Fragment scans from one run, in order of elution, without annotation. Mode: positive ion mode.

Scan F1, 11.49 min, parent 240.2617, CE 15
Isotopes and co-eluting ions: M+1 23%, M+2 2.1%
240.2616:100 224.0802:5 212.0991:6 205.1418:7 196.1311:7 150.9671:7 149.0177:4 138.1252:10 133.0748:4 107.0872:4 107.0614:9 71.0765:7 70.0681:5

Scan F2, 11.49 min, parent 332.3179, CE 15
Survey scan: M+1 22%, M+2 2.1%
332.3176:100 280.1076:1 265.1552:3 242.2703:1 241.2642:8 240.2621:48 91.0566:17

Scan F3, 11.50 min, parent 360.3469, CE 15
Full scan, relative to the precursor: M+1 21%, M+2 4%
360.3461:100 347.2944:1 338.6834:1 274.0634:1 269.2989:2 269.2921:5 268.2904:29 258.9329:1 241.0772:1 213.1122:2 203.0967:1 144.9349:2 91.0571:17 53.0761:2

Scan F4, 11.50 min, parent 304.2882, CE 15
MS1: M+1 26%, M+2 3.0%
304.2888:100 289.2069:8 262.8789:4 233.1466:4 213.2306:4 212.8864:3 212.2609:3 212.2330:47 147.9929:6 137.0839:3 108.0823:5 92.0644:5 92.0603:6 91.0571:45

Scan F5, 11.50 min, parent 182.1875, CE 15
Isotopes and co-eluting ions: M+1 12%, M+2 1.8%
182.1872:100 149.1178:16 142.0460:23 132.0249:60 129.0591:47 127.0519:44 122.0993:35 121.9072:49 100.1157:28

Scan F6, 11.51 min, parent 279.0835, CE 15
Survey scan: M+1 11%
279.0862:87 279.0801:44 268.2139:10 264.1609:11 201.0456:86 201.0405:100 190.9955:18 183.0321:12 180.9144:18 171.0346:8 152.0941:20 129.0704:23 128.0612:8 79.0469:9

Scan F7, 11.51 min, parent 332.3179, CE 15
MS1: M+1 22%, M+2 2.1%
332.3176:100 242.2662:1 241.2652:10 240.2622:43 91.0569:16

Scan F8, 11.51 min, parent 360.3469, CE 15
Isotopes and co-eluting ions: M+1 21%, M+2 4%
360.3477:100 345.2096:1 274.2453:1 270.2362:2 269.2960:13 268.2906:36 245.0605:1 229.0980:2 225.1780:2 167.0710:1 154.0891:1 133.1016:3 109.1040:1 91.0568:12

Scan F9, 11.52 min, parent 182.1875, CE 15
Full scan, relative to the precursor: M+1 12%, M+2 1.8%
182.1880:99 169.0528:23 167.0815:69 154.0708:49 127.0544:30 126.0960:100 122.0998:28 108.0832:46 100.1157:25 83.0898:23 55.0582:21

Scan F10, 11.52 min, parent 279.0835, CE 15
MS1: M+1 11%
279.0876:87 279.0812:89 264.2058:12 212.0670:8 208.0161:10 201.0408:100 199.1048:8 198.1037:8 173.0488:14 170.0951:14 129.0682:13 122.9979:12 120.9431:16 84.0841:28

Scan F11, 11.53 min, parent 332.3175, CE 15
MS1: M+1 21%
332.3169:100 316.0826:1 241.2653:12 240.2616:50 161.9267:2 92.0590:2 91.0568:20 58.0685:2

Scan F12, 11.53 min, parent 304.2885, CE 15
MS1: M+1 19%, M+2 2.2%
304.2872:100 273.1143:4 262.9968:6 254.1036:4 225.9286:6 213.2390:5 212.2366:24 212.2300:24 209.8313:4 189.1245:4 134.0860:7 133.0735:8 92.0608:5 91.0568:33

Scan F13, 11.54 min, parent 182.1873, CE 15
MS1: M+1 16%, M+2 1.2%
182.1885:79 168.9978:37 140.0370:67 137.1068:44 117.9819:58 117.0718:44 110.0980:100 104.0731:83 83.0853:62 81.0798:40

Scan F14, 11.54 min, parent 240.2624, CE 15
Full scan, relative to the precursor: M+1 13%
240.2645:100 240.2585:32 224.0879:6 215.8166:9 169.0561:8 157.1022:12 152.1061:10 136.1157:7 129.0724:5 116.0716:8 99.0943:9 99.0588:8 93.9763:13 89.0427:16

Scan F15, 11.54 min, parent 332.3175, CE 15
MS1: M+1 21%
332.3174:100 274.1181:1 241.2650:12 240.2625:36 93.0659:1 92.0594:1 91.0565:14

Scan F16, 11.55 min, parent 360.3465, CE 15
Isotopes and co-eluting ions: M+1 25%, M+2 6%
360.3459:100 270.2974:2 269.2999:3 269.2919:4 268.2900:48 244.1698:2 229.1642:1 209.1208:2 158.0902:2 144.0544:3 141.1513:2 112.1173:2 95.0897:2 91.0561:12

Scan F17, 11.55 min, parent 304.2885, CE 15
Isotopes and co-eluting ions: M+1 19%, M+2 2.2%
304.2880:100 288.0537:3 261.1247:4 224.2661:4 213.2304:4 212.2329:35 196.1126:4 187.0918:5 166.0732:6 134.0585:5 128.1158:4 92.0610:5 91.0570:41 71.0548:3

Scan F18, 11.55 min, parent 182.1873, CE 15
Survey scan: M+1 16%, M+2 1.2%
182.1879:100 147.1017:22 144.0862:20 132.0290:52 130.0651:40 106.0677:40 84.0667:53

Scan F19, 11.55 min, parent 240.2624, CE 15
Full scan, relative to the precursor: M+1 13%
240.2621:100 221.1572:18 206.1461:14 205.9949:15 170.0945:26 166.0148:20 153.0693:14 131.0514:13 121.1026:16 120.0467:19 107.0886:17 95.0748:12 88.0064:18 84.0845:31

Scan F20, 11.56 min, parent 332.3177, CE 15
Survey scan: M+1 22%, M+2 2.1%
332.3168:100 242.2647:1 241.2658:9 240.2610:61 92.0608:1 91.0563:25

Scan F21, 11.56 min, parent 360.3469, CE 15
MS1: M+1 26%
360.3464:100 327.1050:2 285.1089:2 269.2944:11 268.2917:36 251.1463:2 234.7641:3 228.1168:2 172.1288:1 153.9996:1 102.0583:1 91.0575:9 73.8960:2 58.0716:2

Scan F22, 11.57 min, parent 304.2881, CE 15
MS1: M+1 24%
304.2884:100 292.8538:4 290.1979:4 288.1237:5 232.1982:4 213.2332:21 212.2344:40 206.1521:8 203.0642:4 114.8810:9 95.0896:6 93.0737:6 92.0577:7 91.0567:49

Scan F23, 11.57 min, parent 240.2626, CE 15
240.2604:100 199.0853:14 194.1676:13 185.1264:20 184.1389:31 184.0736:11 182.9595:12 169.0797:49 149.9556:17 129.0576:22 110.0870:33 109.0684:11 95.0863:10 77.0374:16

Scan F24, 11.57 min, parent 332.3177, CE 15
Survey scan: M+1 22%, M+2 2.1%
332.3174:100 241.2670:9 241.2592:3 240.2617:48 91.0568:24

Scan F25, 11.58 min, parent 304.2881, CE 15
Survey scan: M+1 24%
304.2883:100 290.2007:3 289.2004:4 288.2222:3 261.0676:4 246.1455:4 217.0900:3 213.2356:9 212.2329:44 208.1070:4 132.0547:3 92.0623:7 91.0568:11 75.0261:3

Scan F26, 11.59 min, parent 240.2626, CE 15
240.2626:100 213.0324:25 188.0695:14 181.0864:17 149.0723:11 144.0789:15 130.0887:13 122.9554:16 109.1049:59 107.0750:19 107.0614:19 84.0843:10 83.0540:16 70.0671:19

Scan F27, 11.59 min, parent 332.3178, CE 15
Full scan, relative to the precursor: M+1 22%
332.3172:100 241.2690:4 241.2647:9 240.2617:43 134.0975:1 92.0606:2 91.0571:19 58.0688:1

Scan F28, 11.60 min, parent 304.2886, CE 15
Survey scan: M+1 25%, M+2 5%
304.2875:100 291.8547:4 261.1478:3 254.8984:6 253.3158:3 230.2425:4 220.0694:4 213.2352:8 212.2323:53 192.8879:3 189.0703:4 185.1261:4 91.0574:26 81.0601:3

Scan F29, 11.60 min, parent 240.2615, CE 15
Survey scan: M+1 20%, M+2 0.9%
240.2615:100 226.0322:9 205.0535:11 201.1207:12 196.1695:11 194.0955:10 186.2176:7 182.0670:12 180.1705:7 179.0816:18 135.8838:6 125.0105:11 84.0840:6 70.0679:7

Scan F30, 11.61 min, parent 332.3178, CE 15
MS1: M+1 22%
332.3172:100 242.2670:1 241.2642:13 240.2615:49 201.0770:1 92.0606:2 91.0570:23 58.0686:3

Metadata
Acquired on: Waters SYNAPT G2-S
